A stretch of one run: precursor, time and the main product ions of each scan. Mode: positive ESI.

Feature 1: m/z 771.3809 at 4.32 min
mz:180.102 ab:999
mz:303.170 ab:243
mz:356.135 ab:166
mz:181.106 ab:60
mz:124.076 ab:54
mz:305.185 ab:38
mz:304.173 ab:33
mz:86.097 ab:22

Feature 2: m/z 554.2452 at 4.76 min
mz:85.029 ab:999
mz:554.240 ab:861
mz:475.341 ab:276
mz:60.081 ab:201
mz:130.086 ab:194
mz:457.330 ab:154
mz:144.102 ab:127
mz:93.070 ab:110
mz:536.233 ab:108
mz:91.054 ab:62
mz:131.086 ab:57
mz:105.070 ab:54
mz:331.190 ab:53
mz:79.054 ab:52

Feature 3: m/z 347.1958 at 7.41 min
mz:347.196 ab:999
mz:90.977 ab:212
mz:329.333 ab:69
mz:80.948 ab:62
mz:286.069 ab:62
mz:222.165 ab:57
mz:53.008 ab:54
mz:79.001 ab:52

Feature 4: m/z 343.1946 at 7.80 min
mz:343.193 ab:999
mz:184.074 ab:80
mz:163.076 ab:70
mz:240.233 ab:47
mz:89.060 ab:43
mz:105.033 ab:42
mz:162.069 ab:33
mz:227.207 ab:33
mz:56.965 ab:33
mz:81.888 ab:33

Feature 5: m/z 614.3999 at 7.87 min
mz:334.159 ab:999
mz:332.142 ab:104
mz:335.161 ab:101
mz:278.095 ab:101
mz:277.090 ab:73
mz:275.071 ab:65
mz:156.120 ab:54
mz:566.956 ab:51
mz:63.934 ab:45

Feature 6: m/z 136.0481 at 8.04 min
mz:136.049 ab:999
mz:71.030 ab:205

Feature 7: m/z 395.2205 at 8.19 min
mz:331.178 ab:999
mz:189.006 ab:733
mz:174.990 ab:648
mz:349.189 ab:569
mz:173.011 ab:503
mz:177.006 ab:345
mz:313.166 ab:295
mz:158.995 ab:239
mz:116.972 ab:231
mz:195.068 ab:166
mz:116.985 ab:165
mz:181.052 ab:164
mz:203.021 ab:160
mz:185.011 ab:151

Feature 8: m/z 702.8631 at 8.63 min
mz:184.074 ab:999
mz:226.952 ab:491
mz:158.964 ab:322
mz:90.977 ab:299
mz:86.096 ab:113
mz:362.929 ab:51
mz:124.999 ab:36
mz:356.037 ab:35
mz:616.986 ab:33
mz:327.935 ab:31
mz:313.736 ab:30
mz:224.800 ab:27
mz:64.946 ab:25
mz:69.955 ab:23

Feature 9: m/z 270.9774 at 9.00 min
mz:135.003 ab:999
mz:184.889 ab:154
mz:134.020 ab:64
mz:148.087 ab:41
mz:90.977 ab:38

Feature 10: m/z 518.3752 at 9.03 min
mz:361.194 ab:999
mz:417.255 ab:490
mz:305.129 ab:314
mz:473.320 ab:278
mz:362.196 ab:150
mz:249.068 ab:46
mz:474.323 ab:44
mz:129.987 ab:41
mz:473.380 ab:36
mz:57.070 ab:34

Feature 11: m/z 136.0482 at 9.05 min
mz:136.048 ab:999
mz:109.076 ab:251

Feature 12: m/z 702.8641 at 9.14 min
mz:184.074 ab:999
mz:226.952 ab:559
mz:158.964 ab:369
mz:90.977 ab:368
mz:86.097 ab:103
mz:362.928 ab:86
mz:125.000 ab:45
mz:294.939 ab:35
mz:428.421 ab:25
mz:518.989 ab:22
mz:98.022 ab:22
mz:406.298 ab:21
mz:79.054 ab:21

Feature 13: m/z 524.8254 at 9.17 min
mz:184.889 ab:999
mz:252.877 ab:706
mz:320.864 ab:317
mz:441.485 ab:68
mz:463.876 ab:61
mz:477.759 ab:57
mz:147.811 ab:51
mz:338.145 ab:48
mz:53.936 ab:47
mz:55.990 ab:37

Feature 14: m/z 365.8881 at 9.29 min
mz:129.988 ab:999
mz:62.982 ab:355
mz:90.977 ab:249
mz:184.889 ab:76
mz:271.087 ab:46
mz:267.957 ab:43
mz:234.840 ab:43
mz:197.977 ab:41
mz:79.111 ab:35

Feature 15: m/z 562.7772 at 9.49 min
mz:90.977 ab:999
mz:158.964 ab:569
mz:226.950 ab:105
mz:56.975 ab:55
mz:79.112 ab:55
